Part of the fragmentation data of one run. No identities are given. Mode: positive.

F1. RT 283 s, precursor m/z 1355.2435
strong (>30%): 903.497 904.501 255.210
medium (5-30%): 273.221 417.337 579.390 399.326 905.502 741.443 580.393 163.059 418.340 145.049 256.214 167.107 274.225 742.448
weak (<5%): 400.329 325.113 435.275 906.504 285.258 561.378

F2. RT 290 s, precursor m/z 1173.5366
strong (>30%): 291.071 253.195 415.320 271.206 187.060 273.060 169.049
medium (5-30%): 1013.497 127.038 255.210 231.050 397.309 109.028 273.221 416.323 577.371 292.074 129.054 1014.500 254.197 167.106 147.064 283.242 85.029 272.209 871.396 419.118 869.381 145.050 255.086 115.075 297.097 237.074
weak (<5%): 401.108 256.213 111.043

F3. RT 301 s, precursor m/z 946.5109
strong (>30%): 255.211 273.221
medium (5-30%): 943.485 205.070 946.508 187.060 145.049 256.215 127.036 417.338 163.060 274.225 944.502 399.326 167.106 85.028 285.258 109.028 639.339 418.337
weak (<5%): 742.446 741.444 400.331 381.311 597.336 147.116 257.226 275.223 436.284 163.112

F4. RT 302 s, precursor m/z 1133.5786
strong (>30%): 171.064 189.075
medium (5-30%): 255.210 1133.578 273.224 971.523 827.416 253.194 417.333 172.069 85.028 129.054 972.521 828.414 190.078 167.107
weak (<5%): 601.366 161.130 187.061 247.080 205.069 1131.554 111.044 415.317 973.509

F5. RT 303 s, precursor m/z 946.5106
strong (>30%): 255.210 273.221 943.492 205.072 946.507 944.483 145.048 417.336
medium (5-30%): 256.215 274.219 187.059 127.038 783.453 399.323 639.341 163.059 285.257 173.130 275.229 85.028 109.024 209.076 400.325 109.064 161.131 167.105 188.062 97.028 115.074 145.102 253.192 415.328 435.277 257.226 271.202 747.431

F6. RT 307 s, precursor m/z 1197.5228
strong (>30%): 277.020 255.210 273.221 417.337 295.029 1197.517
medium (5-30%): 127.037 579.390 399.325 418.340 256.213 259.008 274.224 781.433 145.048 278.022 400.329 279.015 580.397 741.445 167.106 296.035 150.987 325.117 435.278 457.078 285.261 257.223
weak (<5%): 109.027 115.073 381.315 85.027 742.446 782.441 417.261 128.041

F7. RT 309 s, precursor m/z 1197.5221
strong (>30%): 255.210 277.019 273.221 417.337 127.039 295.030 1197.522
medium (5-30%): 274.223 163.059 145.049 579.389 256.217 435.277 259.005 399.325 278.021 415.324 279.020 400.326 296.032 418.342 711.359 325.116 167.106 150.986 85.028 97.029 741.446 457.091 580.387 781.438
weak (<5%): 433.329 779.425 581.398 712.359 622.024

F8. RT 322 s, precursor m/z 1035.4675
strong (>30%): 255.210 277.020 1035.466 273.220 417.336
medium (5-30%): 127.039 295.030 256.213 399.328 873.416 418.339 274.225 259.009 285.257 278.024 874.415 167.106 279.017 381.313 145.050 132.976 257.223 150.987
weak (<5%): 729.293 147.116 115.073 875.420 296.032 400.326 457.082

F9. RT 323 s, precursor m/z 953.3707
strong (>30%): 255.210 273.220 515.232 953.369
medium (5-30%): 127.039 274.224 256.214 516.233 277.018 711.361 435.272 285.256 659.348 147.117 167.106 712.360 150.988
weak (<5%): 399.326 161.133 417.334 109.027 295.028 115.074 132.977 257.223 873.401 145.049 259.008 278.022 517.232 97.028

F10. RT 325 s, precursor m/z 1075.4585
strong (>30%): 1075.459
medium (5-30%): 255.206 1037.481
weak (<5%): 163.058 622.033 1036.466 1073.459 273.220 1015.347 251.130 271.206 274.222

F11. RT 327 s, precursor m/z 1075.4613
strong (>30%): 1075.460
weak (<5%): 1038.461 255.212 1036.469 433.330 273.226 327.006 223.089 256.211 329.183 1072.546

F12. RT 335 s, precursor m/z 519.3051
strong (>30%): 396.273 378.263
medium (5-30%): 350.270 397.279 379.268 398.276
weak (<5%): 277.218 519.308 139.006 237.110 123.041 351.269

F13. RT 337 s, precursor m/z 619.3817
strong (>30%): 540.007 477.989 558.016
medium (5-30%): 393.970 475.994 455.988 415.973 413.976 331.954 541.009 351.958 289.943 353.954 457.983
weak (<5%): 333.948 291.941 619.381 269.937 311.947 395.965 478.986 290.927 287.948 329.959 274.933 309.951 559.018

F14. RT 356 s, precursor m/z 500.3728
strong (>30%): 128.070
medium (5-30%): 100.075 500.375 129.074
weak (<5%): 123.078 181.084 237.111

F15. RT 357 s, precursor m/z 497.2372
strong (>30%): 128.070
medium (5-30%): 100.075 123.040 237.108 193.081 123.077 165.052 223.093 251.127 129.069 195.099 269.133 179.066 295.116 165.087 367.168 113.057 267.119
weak (<5%): 238.113 139.073 251.090 221.109 309.133 211.089 219.099 425.215 253.113 99.083 251.063 339.144 161.091 197.079

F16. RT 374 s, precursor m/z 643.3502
strong (>30%): 255.210 273.220
medium (5-30%): 256.215 515.229 147.115 123.041 274.224 209.076 237.108 197.078 401.340 235.127 516.237 145.099 283.113 173.132 199.146 193.082 159.115 435.276 181.081 345.153 195.098 255.118 295.148
weak (<5%): 81.068 127.034 643.355 137.057 211.095 161.130 253.097 381.198 251.125 191.104 111.042

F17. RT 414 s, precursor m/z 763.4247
strong (>30%): 763.424
medium (5-30%): 184.072
weak (<5%): 302.306 209.081 113.058 255.120 329.161 177.091 181.084 431.187 137.056 285.135 459.224 225.107 703.308 123.078 253.106 107.086 233.113 269.137 179.064 365.152 369.153 307.201 268.207 313.270 195.095 197.079 385.188

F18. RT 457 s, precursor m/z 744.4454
strong (>30%): 249.148 585.414
medium (5-30%): 137.058 603.423 586.421 337.273 250.151 323.184 604.429 267.159 587.421 203.142 231.138 221.152 123.040 184.071 338.277 294.318
weak (<5%): 213.124 197.077 268.165 324.189 605.428 295.156 306.279 726.434 727.438 312.325 744.445 185.131 403.151 253.104 195.098 111.041 323.152 237.113

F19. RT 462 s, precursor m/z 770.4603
strong (>30%): 277.180 611.431 612.435
medium (5-30%): 629.441 335.258 278.182 351.217 249.184 137.058 630.447 231.173 613.436 752.447 320.223 770.463 203.178 336.262 352.219 184.073
weak (<5%): 753.456 304.264 250.186

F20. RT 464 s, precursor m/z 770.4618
strong (>30%): 277.179 611.431
medium (5-30%): 612.434 629.442 335.257 137.059 278.184 351.215 249.184 630.444 231.173 613.441 320.224 336.258 752.448 770.458 184.072
weak (<5%): 250.188 203.178 123.041 221.191 295.190

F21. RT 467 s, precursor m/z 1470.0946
strong (>30%): 280.129 427.197
medium (5-30%): 120.080 455.188 659.284 254.113 263.103 938.409 133.061 295.144 267.150 512.215 791.333 341.145 281.131 1051.496 473.200 1154.511 425.183 590.263 365.146 272.124 1052.496 1414.229 939.411 704.307 428.198 1357.692 1221.599 1301.651 756.503 359.156 1150.555 813.329 806.353 1414.734

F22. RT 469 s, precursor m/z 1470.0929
strong (>30%): 280.129
medium (5-30%): 427.197 120.080 254.112 267.148 455.187 263.103 295.143 938.407 512.215 133.060 341.144 281.132 659.280 365.148 1051.491 590.261 473.203 484.216 939.405 791.331 425.184 1301.671 1357.688 625.298 704.304 359.153 272.124 643.417 284.197 660.285 1154.507 159.091 544.350 806.359 431.267

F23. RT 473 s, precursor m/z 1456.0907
strong (>30%): 280.129 1051.498 427.198 120.080 230.114 267.149 512.213 1393.230 938.409 365.148 295.143
medium (5-30%): 1392.726 1052.491 791.332 1280.143 1279.634 590.263 1337.189 1336.685 939.411 1393.734 431.192 431.270 133.059 1223.613 1280.648 184.072 425.181 1281.139 1221.606 963.463 756.505 1072.571 360.229 704.299 261.157

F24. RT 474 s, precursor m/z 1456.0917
strong (>30%): 280.130 427.196 120.080 230.115 365.146 791.334 1051.489 1052.488 1393.225 938.402 1393.728 311.141 1279.639 431.190 512.213
medium (5-30%): 295.143 590.266 281.135 1336.692 659.291 1280.641 1336.190 263.101 643.426 1392.724 413.179 133.060 625.301 1334.683 184.072 267.151 939.415 284.197 704.301 1337.179 1280.124

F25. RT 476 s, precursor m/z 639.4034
strong (>30%): 639.402
medium (5-30%): 581.359 621.397 582.367 563.354 622.399 495.406 123.041 197.079 547.340 564.353
weak (<5%): 193.082 209.078 323.150 533.326 295.153 337.161 475.287 211.093 583.369 397.184 237.109 267.120 383.207 603.393 381.192 195.100 165.052 253.102 478.396 534.329 339.142 546.337 477.396 137.057 329.156

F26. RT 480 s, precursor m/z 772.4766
strong (>30%): 277.179 613.446 614.450
medium (5-30%): 631.457 337.273 278.183 249.185 137.059 351.216 632.460 754.467 231.174 615.451 338.276 772.476
weak (<5%): 320.222 352.219 755.469 306.279 633.464

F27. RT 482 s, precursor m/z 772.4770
strong (>30%): 277.179 613.447 614.450
medium (5-30%): 631.457 337.274 278.183 137.059 249.184 351.216 632.460 231.174 615.453 754.466 320.222 772.476
weak (<5%): 338.276 203.179 755.469 352.219 295.190 250.187

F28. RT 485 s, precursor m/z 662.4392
strong (>30%): 184.073 519.405
medium (5-30%): 520.408 662.438 185.076 521.410 95.085 226.179
weak (<5%): 165.126 642.414 263.236 257.174 147.117 183.137

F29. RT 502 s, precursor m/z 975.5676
strong (>30%): 975.568
weak (<5%): 681.346 697.340 184.073 813.516 682.349 698.348 237.110 973.545 336.266 495.404 335.256 333.247 814.510 347.098 251.123 267.118 611.475 259.209 197.075

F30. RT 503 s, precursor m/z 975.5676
strong (>30%): 975.569
weak (<5%): 681.346 697.340 698.347 682.348 184.071 336.261 611.473 335.267 311.148 612.466 259.209 137.059 683.351 613.469 813.519 973.528 251.127 353.158 533.254

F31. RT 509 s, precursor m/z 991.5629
strong (>30%): 991.563 865.458
medium (5-30%): 866.461 184.073 905.479 945.518 906.488 255.119 639.399 681.337 863.487 137.056 973.562 989.546 867.450 115.075 181.084 571.283 197.079 641.515 179.067 379.211 988.575 989.496 483.264 123.043 612.473 501.274 946.525 399.166 369.150
weak (<5%): 99.044 539.285 345.150 383.208 165.053

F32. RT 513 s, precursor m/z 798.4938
strong (>30%): 184.073 277.179 611.430
medium (5-30%): 657.474 612.435 185.076 278.182 658.477 137.058 249.185 641.480 752.448 795.547 655.492 209.077 123.040 659.483 231.174 320.222 351.221
weak (<5%): 777.531 753.459 613.442 335.256 295.190 181.081 798.490 279.188 197.077 656.504 237.111 796.514 431.187 253.103 319.228

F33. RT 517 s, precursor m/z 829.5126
strong (>30%): 184.073 829.509
medium (5-30%): 551.281 137.057
weak (<5%): 519.294 185.075 827.490

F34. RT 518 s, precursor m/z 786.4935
strong (>30%): 184.073
medium (5-30%): 277.180 613.447 645.473 614.451 185.076 646.477
weak (<5%): 278.184 137.059 249.185

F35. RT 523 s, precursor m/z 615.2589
strong (>30%): 539.243 540.246
medium (5-30%): 221.153 541.249 165.091 477.395
weak (<5%): 145.100 203.143 123.041 133.100 137.056 510.205 329.156 237.110

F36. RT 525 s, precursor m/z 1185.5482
strong (>30%): 593.272 594.281 591.261
medium (5-30%): 592.264 595.284 184.072 599.407 589.243 221.153
weak (<5%): 811.603 782.574 209.073 788.628 123.043

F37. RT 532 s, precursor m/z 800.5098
strong (>30%): 277.180 613.447 659.489 614.450
medium (5-30%): 184.073 660.492 278.183 137.059 249.185 754.465 615.453 231.174 320.223 351.216 800.510
weak (<5%): 755.470 295.190 661.497 337.274 250.188 203.179

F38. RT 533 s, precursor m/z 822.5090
strong (>30%): 681.508 184.073 682.516 347.260
medium (5-30%): 822.502 305.248 683.519 779.479 348.260 319.262 636.473 137.056 699.526 421.298 306.251 667.529 185.076 365.271 208.169 197.078 209.078 635.462 684.526
weak (<5%): 780.489 781.474 699.473 121.102 517.394 237.109 390.301 820.537 164.004 519.301 123.041 311.145 146.982

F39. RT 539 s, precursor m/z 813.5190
strong (>30%): 184.073 813.516
medium (5-30%): 519.294 185.076
weak (<5%): 535.289

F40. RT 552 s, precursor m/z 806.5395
strong (>30%): 184.073 665.515 387.290 666.519
medium (5-30%): 331.264 388.294 804.542 667.524 175.149 806.541 332.267 335.256
weak (<5%): 185.076 289.218

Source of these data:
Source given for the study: food metagenome
Instrument: maXis
Study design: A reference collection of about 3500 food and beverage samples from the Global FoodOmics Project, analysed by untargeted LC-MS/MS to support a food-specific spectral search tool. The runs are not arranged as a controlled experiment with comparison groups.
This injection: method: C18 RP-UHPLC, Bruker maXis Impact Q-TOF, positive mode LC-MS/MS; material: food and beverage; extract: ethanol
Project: Global Foodomics dataset 3500
Repository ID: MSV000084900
